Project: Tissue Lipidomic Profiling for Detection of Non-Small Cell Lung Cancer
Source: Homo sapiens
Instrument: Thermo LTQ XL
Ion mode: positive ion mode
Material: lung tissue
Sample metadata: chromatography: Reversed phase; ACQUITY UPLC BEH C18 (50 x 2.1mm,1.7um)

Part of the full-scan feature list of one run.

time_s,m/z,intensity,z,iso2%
341,696.494,1.1e6,-,-
341,122.071,9.7e5,-,-
341,738.535,6.3e5,-,-
343,878.617,8.9e5,-,-
343,116.143,8.9e5,-,-
343,132.754,7.2e5,-,-
344,716.557,2.7e6,1,30
344,795.515,1.8e6,-,-
344,823.546,1.2e6,-,-
344,132.866,7.1e5,-,-
345,102.128,2.5e6,-,-
345,760.199,2.2e6,1,52
345,540.535,2.0e6,1,-
345,692.578,1.1e6,-,-
345,729.587,8.3e5,-,-
345,736.607,8.2e5,-,-
345,778.571,7.6e5,-,-
345,718.584,7.5e5,-,-
345,136.087,7.3e5,-,-
345,290.269,5.5e5,-,-
346,130.159,1.5e6,-,-
346,885.619,8.6e5,-,-
347,742.573,2.5e6,-,-
347,818.605,2.1e6,-,-
347,296.258,1.4e6,-,-
348,492.477,6.6e6,1,-
348,722.512,2.5e6,-,-
348,442.400,2.3e6,-,-
348,815.605,7.9e5,-,-
350,510.488,7.7e6,1,-
350,750.564,6.2e6,1,-
350,125.000,5.9e6,-,-
350,884.615,1.0e6,-,-
351,728.520,7.8e6,1,-
353,159.041,3.6e6,-,-
353,703.674,2.9e6,-,-
353,764.592,1.9e6,-,-
353,905.592,1.0e6,-,-
353,176.883,9.3e5,-,-
354,125.000,6.6e6,-,-
354,176.632,2.4e6,-,-
354,685.565,1.4e6,-,-
355,703.492,5.4e6,-,-
355,704.087,4.3e6,1,-
355,1024.675,3.0e6,1,-
355,707.055,1.9e6,-,-
355,613.520,1.6e6,-,-
355,136.021,4.5e5,-,-
356,176.263,7.0e5,-,-
356,176.392,5.7e5,-,-
357,175.891,6.0e6,-,-
357,176.142,2.2e6,-,-
359,703.657,6.4e6,-,-
359,703.474,3.3e6,-,-
360,890.576,1.3e6,-,-
360,611.539,1.1e6,-,-
360,685.566,1.1e6,-,-
361,776.582,3.1e6,1,-
361,184.068,9.3e5,-,-
361,705.075,8.8e5,-,-
363,704.102,1.7e6,-,-
365,768.586,2.4e6,1,-
365,226.120,1.1e6,-,-
368,195.890,1.8e6,-,-
369,195.639,3.7e6,-,-
369,721.584,1.9e6,-,-
369,844.614,1.6e6,-,-
369,818.601,1.1e6,-,-
370,782.473,4.1e6,-,-
370,816.576,1.8e6,-,-
370,704.084,1.7e6,-,-
370,706.485,1.5e6,-,-
372,804.551,2.2e6,-,-
372,114.091,1.0e6,-,-
373,733.091,1.4e6,-,-
373,876.558,1.2e6,-,-
373,202.143,1.1e6,-,-
373,339.345,9.6e5,-,-
374,783.476,1.9e6,-,-
374,738.507,1.6e6,-,-
374,733.501,1.4e6,-,-
374,183.386,9.5e5,-,-
374,716.565,8.4e5,-,-
375,928.589,4.4e6,1,-
375,904.589,2.8e6,-,-
375,740.557,2.7e6,1,-
375,183.136,2.2e6,-,-
375,719.569,2.2e6,-,-
375,754.534,1.9e6,1,-
375,805.555,1.3e6,-,-
375,726.560,1.3e6,-,-
375,522.515,9.9e5,-,-
377,787.531,3.9e6,-,-
377,703.522,2.3e6,1,-
377,341.305,1.9e6,-,-
377,794.579,1.9e6,-,-
377,743.577,1.7e6,-,-
377,840.623,1.3e6,-,-
377,626.523,9.8e5,-,-
378,651.535,2.6e6,1,-
378,754.571,1.3e6,-,-
378,750.565,9.4e5,-,-
380,816.588,1.9e6,1,-
380,887.562,8.3e5,-,-
382,759.630,7.2e6,-,-
383,189.639,7.8e6,-,-
383,189.890,3.0e6,-,-
383,837.607,9.9e5,-,-
384,780.553,4.9e6,-,-
384,757.988,4.0e6,1,-
384,189.767,1.0e6,-,-
386,758.418,1.8e6,-,-
386,589.519,1.3e6,-,-
386,755.945,9.5e5,-,-
387,758.682,4.0e6,-,-
387,820.586,1.5e6,-,-
387,828.562,1.3e6,-,-
388,760.156,1.6e6,-,-
390,759.006,2.2e6,-,-
391,700.570,6.3e6,1,-
391,661.527,2.5e6,-,-
391,758.336,2.2e6,-,-
391,760.136,1.9e6,-,-
392,682.561,1.9e6,-,-
392,783.984,1.3e6,2,-
393,196.143,1.8e6,-,-
395,784.646,3.7e6,-,-
396,784.660,4.8e6,1,-
396,100.620,1.5e6,-,-
396,196.394,9.1e5,-,-
397,100.508,3.3e6,-,-
397,842.630,2.0e6,-,-
397,664.490,7.7e5,-,-
399,856.582,1.7e6,-,-
399,710.509,1.2e6,-,-
399,176.395,7.9e5,-,-
400,723.516,7.8e6,-,-
400,930.604,1.6e6,-,-
400,795.602,1.4e6,-,-
401,792.551,1.7e6,1,-
401,816.619,1.6e6,-,-
401,843.631,1.3e6,-,-
401,785.189,1.0e6,-,-
401,654.550,6.8e5,-,-
402,100.620,1.7e6,-,-
402,122.081,1.1e6,-,-
404,524.503,3.4e6,1,-
404,506.493,2.6e6,1,-
404,645.544,1.0e6,-,-
405,907.599,2.9e6,-,-
405,736.510,2.8e6,-,-
405,599.504,2.7e6,1,-
405,861.619,1.8e6,-,-
405,342.308,7.5e5,-,-
406,703.638,1.8e6,-,-
406,780.585,1.2e6,-,-
408,703.511,1.6e6,-,-
408,549.488,5.9e5,-,-
409,690.507,5.0e6,1,-
409,816.574,4.7e6,-,-
409,626.522,1.2e6,-,-
409,175.891,7.8e5,-,-
410,191.891,6.6e5,-,-
411,698.512,1.9e6,-,-
411,799.548,1.7e6,1,-
411,785.512,1.6e6,-,-
411,580.529,1.5e6,-,-
413,723.562,4.1e6,-,-
413,784.681,1.6e6,2,-
413,191.641,1.2e6,-,-
413,122.126,1.1e6,-,-
413,522.522,7.2e5,-,-
414,766.633,2.0e6,-,-
415,625.518,2.6e6,-,-
415,817.577,2.6e6,-,-
415,680.582,1.0e6,-,-
417,526.292,1.4e6,-,-
417,781.621,9.6e5,-,-
418,519.497,1.2e6,-,-
418,554.513,1.2e6,-,-
419,122.081,1.1e6,-,-
420,653.549,2.1e6,1,-
420,508.282,1.1e6,-,-
420,814.609,8.7e5,-,-
420,771.514,8.5e5,-,-
422,749.616,3.9e6,1,-
422,743.607,2.0e6,1,-
422,607.508,1.7e6,-,-
422,749.573,1.3e6,-,-
423,822.599,5.5e6,1,-
423,719.532,3.0e6,-,-
423,149.023,9.5e5,-,-
424,682.540,1.4e6,-,-
424,537.507,1.4e6,-,-
424,651.535,9.7e5,-,-
425,865.571,1.9e6,-,-
427,575.502,6.3e6,-,-
427,807.636,2.5e6,-,-
428,759.146,9.6e5,-,-
429,886.630,6.3e6,1,20
